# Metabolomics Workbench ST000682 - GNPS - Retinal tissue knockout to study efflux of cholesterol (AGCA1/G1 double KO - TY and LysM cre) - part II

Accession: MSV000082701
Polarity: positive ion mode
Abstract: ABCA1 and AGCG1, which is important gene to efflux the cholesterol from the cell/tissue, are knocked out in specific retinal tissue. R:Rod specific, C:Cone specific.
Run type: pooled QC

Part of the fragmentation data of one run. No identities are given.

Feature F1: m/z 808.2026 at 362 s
184.073; 100 / 185.076; 24 / 806.573; 18 / 186.078; 8 / 806.000; 5 / 125.000; 4

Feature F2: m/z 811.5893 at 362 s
808.578; 100 / 184.074; 54 / 811.584; 29 / 185.077; 17 / 807.570; 16 / 186.078; 8

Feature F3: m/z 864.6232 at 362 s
806.569; 100 / 723.534; 69 / 828.554; 32 / 184.074; 10 / 645.488; 9 / 769.483; 9 / 385.275; 2

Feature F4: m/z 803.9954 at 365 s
184.074; 100 / 717.593; 17 / 125.000; 5 / 699.580; 4 / 516.516; 2 / 745.477; 2

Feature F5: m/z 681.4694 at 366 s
119.087; 100 / 681.477; 77 / 621.296; 11 / 552.525; 7 / 133.065; 6 / 133.089; 4 / 129.059; 3 / 552.491; 3 / 664.431; 2

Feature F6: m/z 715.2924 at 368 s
682.565; 100 / 264.269; 83 / 520.508; 66 / 700.574; 46 / 683.480; 23 / 538.526; 12 / 282.275; 10 / 184.073; 9 / 252.269; 8 / 700.497; 7

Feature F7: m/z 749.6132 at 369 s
720.559; 100 / 739.574; 73 / 749.619; 37 / 184.073; 27 / 680.503; 21 / 556.505; 15

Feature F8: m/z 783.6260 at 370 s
184.073; 100 / 185.075; 34 / 781.077; 16 / 623.506; 12 / 125.000; 6 / 184.961; 4 / 781.561; 4 / 497.342; 3 / 86.098; 2 / 780.546; 2

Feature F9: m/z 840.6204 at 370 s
782.570; 100 / 804.554; 46 / 783.574; 24 / 699.534; 19 / 184.073; 15 / 621.485; 9 / 745.477; 9 / 655.555; 7

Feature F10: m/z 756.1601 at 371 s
690.542; 100 / 549.487; 31 / 184.074; 25

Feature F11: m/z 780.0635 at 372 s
761.579; 100 / 772.527; 86 / 385.273; 30 / 651.534; 13 / 721.481; 13 / 388.261; 12 / 597.487; 11 / 631.511; 9 / 184.074; 6 / 625.506; 3

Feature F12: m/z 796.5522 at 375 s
778.593; 100 / 796.554; 76 / 361.274; 23 / 623.503; 21 / 767.527; 19 / 184.073; 18 / 720.552; 18 / 626.511; 15 / 778.520; 8 / 338.306; 5

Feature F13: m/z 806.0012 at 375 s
184.073; 100 / 796.554; 83 / 778.592; 53 / 361.275; 15 / 623.503; 11 / 767.524; 8 / 720.551; 7 / 626.512; 6 / 338.305; 4 / 747.486; 3

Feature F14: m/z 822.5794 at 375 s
806.569; 100 / 822.580; 53 / 184.073; 15 / 637.551; 12 / 623.503; 8 / 764.521; 6 / 796.550; 5 / 778.597; 2

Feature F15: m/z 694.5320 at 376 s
579.539; 100 / 184.073; 26 / 185.077; 10 / 186.073; 7 / 407.257; 5 / 677.478; 4 / 123.116; 3

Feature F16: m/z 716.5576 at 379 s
716.549; 100 / 575.503; 68 / 184.074; 25 / 579.537; 5

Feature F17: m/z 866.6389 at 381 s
725.549; 100 / 808.586; 30 / 858.602; 26 / 184.074; 6

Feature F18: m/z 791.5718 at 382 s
650.522; 100 / 606.554; 22 / 580.539; 14 / 649.519; 8 / 184.073; 6 / 605.551; 2 / 733.577; 2

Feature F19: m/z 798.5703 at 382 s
650.523; 100 / 791.553; 79 / 798.567; 37 / 606.550; 24 / 613.554; 9 / 649.520; 7 / 184.073; 6 / 385.273; 3 / 391.285; 3 / 219.175; 3

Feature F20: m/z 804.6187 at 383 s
746.569; 100 / 798.559; 84 / 650.522; 43 / 791.551; 42 / 184.074; 31 / 613.554; 19 / 649.515; 9 / 606.556; 8 / 385.275; 6 / 414.271; 5

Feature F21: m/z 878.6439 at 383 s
820.584; 100 / 804.589; 31 / 746.570; 25 / 184.073; 23 / 798.568; 8 / 791.541; 5 / 650.523; 4

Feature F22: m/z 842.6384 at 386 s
657.572; 100 / 784.585; 87 / 184.073; 52 / 701.549; 47 / 731.608; 17 / 656.569; 17 / 655.566; 11 / 713.598; 3 / 125.000; 2

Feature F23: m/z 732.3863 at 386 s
184.073; 100 / 185.076; 29 / 714.600; 9 / 718.579; 9 / 730.276; 6 / 125.000; 3

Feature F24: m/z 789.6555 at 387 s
772.584; 100 / 766.557; 71 / 625.519; 58 / 184.074; 26 / 713.460; 6 / 339.290; 4 / 604.539; 4 / 731.597; 3

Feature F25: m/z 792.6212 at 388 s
734.569; 100 / 651.532; 26 / 184.073; 24 / 772.581; 11 / 766.566; 8 / 625.517; 7 / 789.562; 3 / 607.552; 3

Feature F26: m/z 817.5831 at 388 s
675.536; 100 / 676.537; 60 / 734.570; 57 / 792.577; 15 / 651.532; 6 / 184.073; 5 / 631.561; 4

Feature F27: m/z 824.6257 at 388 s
676.537; 100 / 817.558; 76 / 734.570; 68 / 675.535; 55 / 816.551; 46 / 184.074; 10 / 792.594; 7 / 651.535; 3

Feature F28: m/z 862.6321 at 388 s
862.626; 100 / 676.535; 93 / 817.555; 88 / 734.565; 79 / 675.534; 53 / 816.550; 41 / 806.570; 28 / 184.074; 27 / 792.608; 8 / 651.529; 7

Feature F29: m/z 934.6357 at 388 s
934.632; 100 / 862.630; 62 / 676.538; 41 / 184.073; 35 / 817.559; 35 / 806.563; 32 / 734.575; 27 / 675.539; 22 / 816.552; 17 / 651.532; 3

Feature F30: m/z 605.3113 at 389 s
605.314; 100 / 575.308; 27 / 117.010; 18 / 441.307; 2 / 147.019; 1 / 347.174; 1 / 53.042; 1 / 343.146; 1

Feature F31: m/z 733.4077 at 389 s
184.073; 100 / 605.315; 50 / 185.077; 28 / 575.307; 18 / 186.078; 11 / 715.601; 3 / 605.552; 2

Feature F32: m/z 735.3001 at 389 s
184.073; 100 / 185.075; 33 / 733.233; 11 / 125.000; 8 / 733.617; 6 / 184.961; 4 / 184.856; 4 / 497.344; 4 / 86.097; 3 / 496.338; 3

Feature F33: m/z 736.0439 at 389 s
184.073; 100 / 185.076; 21 / 125.000; 4 / 733.229; 3

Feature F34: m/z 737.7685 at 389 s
184.073; 100 / 735.578; 38 / 185.076; 38 / 186.078; 26 / 735.227; 5 / 187.081; 4 / 125.000; 3

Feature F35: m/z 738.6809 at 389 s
184.074; 100 / 185.077; 47 / 186.078; 44 / 187.080; 10 / 125.000; 2 / 736.230; 2

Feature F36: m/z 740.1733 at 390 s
738.584; 100 / 737.582; 30 / 184.073; 16 / 186.077; 9 / 185.077; 9 / 187.082; 3

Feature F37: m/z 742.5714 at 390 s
742.566; 100 / 601.520; 46 / 738.583; 19 / 184.073; 18 / 737.580; 6 / 734.574; 3 / 740.575; 1 / 627.535; 1

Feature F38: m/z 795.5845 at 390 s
757.557; 100 / 579.534; 38 / 756.550; 31 / 698.477; 17 / 574.485; 12 / 795.589; 10 / 697.474; 8 / 778.558; 8 / 573.485; 6 / 552.508; 5

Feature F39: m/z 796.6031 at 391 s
757.556; 100 / 579.535; 89 / 580.540; 36 / 756.553; 31 / 184.073; 17 / 698.482; 15 / 778.566; 12 / 737.579; 12 / 574.488; 9 / 697.480; 7

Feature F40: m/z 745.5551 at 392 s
734.570; 100 / 674.513; 96 / 184.073; 56 / 311.259; 55 / 364.263; 25 / 533.493; 15 / 697.477; 14 / 604.533; 9 / 573.486; 8 / 727.589; 5

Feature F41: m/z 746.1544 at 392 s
734.569; 100 / 184.073; 45 / 735.575; 32 / 674.516; 26 / 697.480; 15 / 573.487; 9 / 604.531; 6 / 727.594; 6 / 311.261; 5 / 698.482; 5

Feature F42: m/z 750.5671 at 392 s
609.525; 100 / 386.279; 19 / 387.282; 15 / 385.276; 10 / 365.266; 8 / 364.263; 6 / 366.269; 4 / 734.573; 2

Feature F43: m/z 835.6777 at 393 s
184.074; 100 / 637.521; 82 / 778.542; 70 / 185.077; 13 / 760.589; 9 / 734.571; 7 / 579.537; 4 / 832.936; 4 / 748.532; 3

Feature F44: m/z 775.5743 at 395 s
385.275; 100 / 386.278; 81 / 390.278; 53 / 634.526; 41 / 391.281; 33 / 633.523; 13 / 509.284; 7 / 508.282; 5 / 757.536; 5 / 292.302; 4

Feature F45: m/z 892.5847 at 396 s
834.602; 100 / 892.590; 79 / 751.567; 46 / 775.548; 34 / 860.609; 28 / 184.073; 15 / 760.588; 9 / 385.275; 4 / 634.530; 4 / 386.279; 4

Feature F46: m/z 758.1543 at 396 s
184.073; 100 / 185.076; 9 / 124.998; 3 / 734.592; 2

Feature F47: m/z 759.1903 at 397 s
184.073; 100 / 757.625; 18 / 185.077; 13

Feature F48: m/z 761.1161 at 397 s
184.073; 100 / 185.076; 19 / 125.000; 9 / 759.163; 7 / 758.626; 5 / 86.098; 4 / 184.962; 4 / 758.161; 3 / 496.339; 2

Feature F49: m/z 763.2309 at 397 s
184.074; 100 / 761.591; 57 / 185.077; 25 / 760.588; 19 / 186.078; 13 / 125.001; 4

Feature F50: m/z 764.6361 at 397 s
184.074; 100 / 762.594; 54 / 579.534; 52 / 185.077; 44 / 186.078; 40 / 623.503; 30 / 761.590; 21 / 187.081; 8 / 760.591; 5

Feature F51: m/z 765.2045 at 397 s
763.592; 100 / 184.074; 42 / 579.530; 42 / 623.507; 23 / 185.076; 23 / 186.078; 20 / 762.597; 15 / 580.537; 9 / 624.509; 7 / 187.080; 6

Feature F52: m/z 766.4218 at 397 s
764.597; 100 / 763.592; 35 / 625.517; 34 / 579.537; 14 / 580.539; 10 / 184.073; 9 / 623.501; 7 / 764.532; 6 / 186.078; 4 / 762.580; 4

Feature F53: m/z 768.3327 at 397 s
627.533; 100 / 764.596; 88 / 766.546; 70 / 625.516; 55 / 184.073; 39 / 763.591; 29 / 579.532; 15 / 765.592; 13 / 580.538; 7 / 623.506; 6

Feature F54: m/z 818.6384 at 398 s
760.583; 100 / 768.578; 52 / 794.607; 43 / 184.073; 31 / 627.531; 31 / 818.631; 23 / 764.596; 12 / 766.550; 9 / 677.549; 6 / 625.522; 6

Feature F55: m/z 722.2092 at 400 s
700.529; 100 / 337.275; 48 / 364.263; 21 / 559.510; 14 / 460.281; 3 / 279.270; 2 / 266.284; 2 / 682.523; 2

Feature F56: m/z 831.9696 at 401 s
700.531; 100 / 337.274; 27 / 722.514; 22 / 364.262; 12 / 559.509; 11 / 184.074; 4 / 679.457; 3 / 722.475; 2 / 682.517; 2

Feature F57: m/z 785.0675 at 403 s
776.559; 100 / 635.541; 74 / 387.289; 8 / 184.074; 5 / 390.278; 3 / 782.570; 2

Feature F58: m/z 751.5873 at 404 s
748.586; 100 / 362.278; 34 / 361.275; 33 / 610.527; 32 / 390.277; 23 / 391.281; 23 / 184.074; 20 / 577.520; 10 / 388.292; 9 / 387.289; 7

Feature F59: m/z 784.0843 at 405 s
751.549; 100 / 362.278; 23 / 610.525; 19 / 361.272; 18 / 748.582; 17 / 390.276; 13 / 391.280; 10 / 388.296; 5 / 387.290; 5 / 184.073; 3

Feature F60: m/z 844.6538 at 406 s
786.602; 100 / 787.604; 41 / 844.652; 22 / 184.073; 17 / 800.563; 10 / 703.571; 5 / 385.273; 2

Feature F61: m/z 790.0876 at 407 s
627.533; 100 / 768.563; 89 / 745.622; 79 / 604.535; 21 / 184.073; 20 / 520.501; 10 / 264.269; 9 / 710.598; 7 / 579.533; 7 / 520.525; 6

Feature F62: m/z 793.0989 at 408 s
651.534; 100 / 652.537; 71 / 341.306; 4 / 354.279; 2 / 385.274; 2

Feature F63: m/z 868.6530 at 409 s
810.603; 100 / 832.586; 34 / 868.656; 29 / 811.606; 22 / 184.073; 14 / 820.591; 9 / 773.500; 5 / 649.519; 5 / 651.538; 3 / 727.565; 3

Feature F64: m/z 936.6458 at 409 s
810.603; 100 / 936.651; 54 / 868.652; 21 / 184.074; 20 / 832.577; 19 / 811.604; 10 / 727.568; 3 / 820.588; 3 / 773.510; 2

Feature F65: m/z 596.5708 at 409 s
59.064; 100 / 264.274; 5

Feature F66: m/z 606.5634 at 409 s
596.567; 100 / 239.150; 72 / 596.597; 66 / 133.090; 31 / 89.060; 7 / 561.588; 4 / 177.108; 2

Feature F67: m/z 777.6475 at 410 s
651.536; 100 / 777.636; 84 / 184.073; 25 / 753.561; 25 / 719.576; 22 / 612.544; 16 / 636.543; 7 / 414.307; 4 / 361.273; 3 / 413.309; 2

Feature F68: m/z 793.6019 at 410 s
652.536; 100 / 651.534; 55 / 654.403; 14 / 654.012; 13 / 653.612; 11 / 654.224; 10 / 654.596; 9 / 342.309; 7 / 650.461; 7 / 341.305; 6

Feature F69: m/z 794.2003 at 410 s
653.541; 100 / 652.539; 76 / 651.536; 23

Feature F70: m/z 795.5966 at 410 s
654.545; 100 / 653.544; 76 / 652.539; 32 / 651.538; 7

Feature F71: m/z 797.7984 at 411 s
654.547; 100 / 795.569; 56 / 608.570; 22 / 653.542; 20 / 652.538; 20 / 656.552; 7 / 628.538; 5 / 607.570; 2 / 780.588; 2

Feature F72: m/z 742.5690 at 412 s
738.541; 100 / 742.566; 52 / 536.166; 44 / 361.275; 39 / 299.063; 35 / 378.277; 21 / 503.109; 13 / 519.142; 12 / 597.519; 10 / 415.040; 9

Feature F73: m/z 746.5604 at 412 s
184.074; 100 / 744.593; 85 / 603.537; 34 / 605.543; 23 / 185.077; 14 / 186.078; 6 / 504.347; 3 / 604.538; 3 / 744.219; 2

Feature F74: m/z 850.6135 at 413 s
848.618; 100 / 850.620; 39 / 184.074; 14 / 762.593; 10 / 792.561; 5 / 651.534; 4

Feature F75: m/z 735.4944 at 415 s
184.074; 100 / 730.542; 59 / 720.590; 55 / 385.275; 34 / 185.077; 17 / 713.516; 7 / 695.503; 5 / 733.236; 4

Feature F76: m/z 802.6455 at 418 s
744.589; 100 / 790.535; 89 / 184.074; 20 / 649.512; 19 / 627.533; 12 / 747.494; 10 / 413.302; 9 / 734.569; 8 / 605.549; 5 / 390.276; 4

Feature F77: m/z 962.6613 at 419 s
962.663; 100 / 744.590; 62 / 802.600; 36 / 184.073; 17 / 790.535; 13 / 413.303; 4 / 649.514; 2 / 790.627; 2 / 661.555; 2 / 390.278; 2

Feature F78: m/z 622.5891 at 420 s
586.518; 100 / 622.589; 38 / 59.064; 10 / 586.415; 3

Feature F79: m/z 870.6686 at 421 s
770.601; 100 / 812.615; 87 / 629.544; 41 / 870.663; 31 / 184.073; 19 / 770.532; 5 / 628.536; 3 / 676.532; 2

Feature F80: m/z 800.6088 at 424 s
385.275; 100 / 392.294; 41 / 635.541; 18 / 776.558; 18 / 294.317; 12 / 307.301; 10 / 184.072; 7 / 741.486; 5 / 757.503; 4 / 758.553; 3

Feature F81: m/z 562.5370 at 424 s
562.534; 100 / 195.124; 91 / 133.082; 14 / 133.090; 9 / 69.032; 4 / 89.064; 3

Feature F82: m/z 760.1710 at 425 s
752.559; 100 / 184.073; 79 / 389.306; 43 / 364.262; 14 / 611.540; 13 / 185.076; 7 / 562.539; 4 / 512.312; 3

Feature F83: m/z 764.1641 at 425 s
184.073; 100 / 760.626; 43 / 185.076; 22 / 752.559; 11 / 186.077; 5 / 759.637; 3 / 124.999; 3 / 762.168; 3 / 389.303; 2

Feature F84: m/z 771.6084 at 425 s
630.553; 100 / 764.607; 95 / 763.603; 49 / 184.073; 33 / 629.548; 8 / 185.076; 7 / 762.598; 4 / 186.077; 2

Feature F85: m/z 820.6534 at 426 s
762.599; 100 / 820.647; 28 / 184.073; 14 / 812.618; 10 / 784.585; 6 / 679.564; 3

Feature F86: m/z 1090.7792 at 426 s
1090.784; 100 / 862.633; 55 / 890.656; 44 / 762.596; 29 / 834.601; 25 / 184.073; 13 / 820.641; 3

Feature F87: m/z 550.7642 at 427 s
536.526; 100 / 265.272; 44 / 264.268; 27 / 266.275; 22 / 283.284; 7 / 518.516; 5 / 506.530; 5 / 284.290; 5 / 254.273; 3 / 252.269; 3

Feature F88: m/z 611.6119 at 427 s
574.519; 100 / 536.532; 12 / 59.063; 8 / 265.272; 3

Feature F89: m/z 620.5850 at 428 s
574.517; 100 / 610.590; 43 / 611.592; 24 / 620.585; 19 / 536.533; 13 / 239.146; 6 / 264.269; 4 / 534.510; 2

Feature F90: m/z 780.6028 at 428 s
639.563; 100 / 574.517; 38 / 610.591; 18 / 620.578; 15 / 638.558; 12 / 611.591; 10 / 637.554; 7 / 536.530; 5 / 239.148; 3 / 387.278; 3

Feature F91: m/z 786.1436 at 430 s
184.074; 100 / 313.275; 61 / 632.525; 42 / 615.498; 16 / 359.261; 13 / 285.224; 11 / 597.488; 10 / 762.611; 9 / 185.078; 7 / 267.214; 7

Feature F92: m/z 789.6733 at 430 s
184.073; 100 / 185.075; 36 / 787.107; 23 / 125.000; 7 / 184.857; 6 / 525.374; 5 / 184.963; 5 / 524.372; 4 / 606.552; 3 / 86.098; 3

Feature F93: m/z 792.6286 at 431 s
792.626; 100 / 789.623; 32 / 184.074; 24 / 651.536; 22 / 185.077; 8 / 186.078; 4 / 187.081; 1 / 790.096; 1 / 125.001; 1

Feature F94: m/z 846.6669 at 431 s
788.617; 100 / 846.671; 26 / 838.635; 17 / 184.074; 14

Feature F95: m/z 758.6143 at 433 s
579.536; 100 / 742.537; 75 / 184.071; 14 / 750.547; 10 / 601.521; 9 / 699.502; 7 / 413.305; 3

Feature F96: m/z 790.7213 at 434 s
184.073; 100 / 185.076; 49 / 186.078; 24 / 788.108; 13 / 778.580; 9 / 637.559; 9 / 387.292; 5 / 125.000; 4 / 392.295; 3 / 605.552; 2

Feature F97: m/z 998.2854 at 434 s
790.628; 100 / 184.074; 39 / 185.077; 14 / 998.292; 6 / 186.078; 6

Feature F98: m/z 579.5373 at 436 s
579.535; 100 / 515.412; 43 / 329.215; 12 / 532.440; 9 / 301.141; 8 / 143.015; 2 / 561.543; 2 / 253.253; 2 / 347.227; 1

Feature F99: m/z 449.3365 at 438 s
301.142; 100 / 59.063; 76 / 449.337; 12 / 337.209; 9 / 337.236; 2

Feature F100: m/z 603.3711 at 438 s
523.472; 100 / 313.275; 70 / 285.244; 69 / 301.143; 61 / 558.510; 30 / 449.332; 15 / 337.215; 8 / 558.411; 5 / 541.476; 5 / 541.419; 4

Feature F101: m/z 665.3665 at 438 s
523.472; 100 / 623.326; 59 / 313.275; 54 / 301.143; 43 / 285.244; 40 / 610.588; 38 / 605.316; 23 / 558.509; 20 / 449.339; 17 / 665.367; 14

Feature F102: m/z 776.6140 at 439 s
605.553; 100 / 184.074; 14 / 385.275; 11 / 392.294; 6 / 635.539; 4 / 746.569; 2

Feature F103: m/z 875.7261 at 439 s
818.572; 100 / 814.637; 54 / 677.546; 18 / 775.528; 11 / 788.624; 9 / 760.586; 7 / 184.074; 5 / 655.568; 4 / 164.007; 2

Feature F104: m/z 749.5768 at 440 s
749.583; 100 / 608.562; 79 / 658.543; 64 / 313.276; 61 / 606.555; 18 / 607.559; 15 / 385.276; 14 / 641.518; 13 / 623.508; 9 / 535.335; 5

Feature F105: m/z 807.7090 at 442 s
805.683; 100 / 184.074; 40 / 185.077; 5

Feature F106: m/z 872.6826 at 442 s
807.688; 100 / 805.680; 47 / 814.635; 38 / 807.581; 27 / 184.074; 21 / 872.689; 15 / 185.078; 4 / 666.596; 2

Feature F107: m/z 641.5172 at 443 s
624.607; 100 / 641.514; 24 / 605.316; 22 / 313.272; 6 / 548.540; 4 / 264.268; 2

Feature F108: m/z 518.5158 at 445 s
151.096; 100 / 518.514; 76 / 159.064; 14 / 381.299; 9 / 133.086; 5 / 333.301; 5 / 319.276; 3 / 89.060; 3 / 441.323; 2

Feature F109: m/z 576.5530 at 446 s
576.557; 100 / 518.514; 44 / 195.123; 38 / 151.096; 15 / 381.303; 6 / 133.085; 6 / 518.381; 4 / 280.165; 4 / 149.024; 3 / 377.324; 3

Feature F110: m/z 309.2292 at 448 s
59.051; 100 / 123.058; 92 / 309.232; 92 / 292.255; 71 / 59.059; 29 / 127.092; 23 / 149.062; 13 / 127.082; 12

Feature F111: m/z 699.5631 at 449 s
639.497; 100 / 679.669; 28 / 679.365; 13 / 679.469; 11 / 601.520; 7 / 579.532; 5 / 679.544; 4 / 574.557; 3

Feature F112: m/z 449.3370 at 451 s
59.063; 100 / 149.023; 43 / 449.343; 29 / 150.028; 15 / 151.028; 8 / 393.298; 7 / 393.281; 2 / 167.035; 2 / 337.214; 2

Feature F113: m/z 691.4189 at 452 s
689.514; 100 / 650.615; 68 / 413.265; 51 / 675.567; 40 / 574.555; 35 / 684.559; 22 / 301.140; 21 / 339.289; 16 / 691.419; 16 / 592.569; 9

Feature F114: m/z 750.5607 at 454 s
750.559; 100 / 721.509; 30 / 88.113; 11 / 748.166; 2

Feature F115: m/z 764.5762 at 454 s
764.575; 100 / 750.560; 84 / 102.129; 14 / 663.453; 4 / 579.532; 3

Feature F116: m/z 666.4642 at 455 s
495.266; 100 / 551.329; 63 / 663.456; 61 / 607.393; 51 / 439.203; 39 / 383.142; 11 / 311.295; 5 / 610.400; 4 / 327.078; 4 / 554.340; 2

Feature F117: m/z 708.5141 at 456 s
666.509; 100 / 495.265; 68 / 666.633; 68 / 663.456; 66 / 551.327; 55 / 607.389; 42 / 311.295; 21 / 439.204; 20 / 610.403; 13 / 567.564; 12

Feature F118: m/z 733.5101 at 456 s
733.513; 100 / 579.532; 81 / 666.641; 47 / 663.458; 45 / 666.513; 44 / 708.509; 44 / 720.555; 43 / 495.266; 37 / 551.327; 34 / 607.395; 27
